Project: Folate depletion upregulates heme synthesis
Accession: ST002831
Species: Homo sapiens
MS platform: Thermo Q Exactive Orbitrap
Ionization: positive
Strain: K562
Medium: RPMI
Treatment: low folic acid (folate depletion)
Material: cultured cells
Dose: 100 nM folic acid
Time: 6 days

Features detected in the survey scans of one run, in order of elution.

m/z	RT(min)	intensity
257.066	2.51	3.6e5
309.129	2.51	2.8e5
360.363	2.51	2.6e5
277.199	2.51	2.5e5
326.145	2.51	2.3e5
273.072	2.55	1.3e6
272.124	2.55	1.2e6
291.071	2.55	8.0e5
281.077	2.55	6.1e5
394.135	2.55	5.5e5
319.114	2.55	5.5e5
323.088	2.55	4.0e5
313.055	2.55	4.0e5
208.072	2.55	3.3e5
528.099	2.55	3.1e5
128.071	2.55	3.1e5
178.123	2.55	2.9e5
183.113	2.55	2.7e5
130.159	2.55	2.3e5
222.040	2.58	1.4e6
138.092	2.58	1.2e6
218.102	2.58	7.2e5
199.024	2.58	7.1e5
203.066	2.58	5.2e5
294.118	2.58	5.1e5
294.082	2.58	4.5e5
182.093	2.58	3.7e5
213.040	2.58	3.3e5
366.103	2.58	3.2e5
138.019	2.58	2.6e5
299.038	2.62	1.4e6
231.050	2.62	1.2e6
271.044	2.62	9.1e5
245.006	2.62	8.6e5
127.055	2.62	7.2e5
178.098	2.62	4.0e5
169.050	2.62	3.8e5
199.181	2.62	2.5e5
129.018	2.65	1.0e6
128.047	2.65	8.4e5
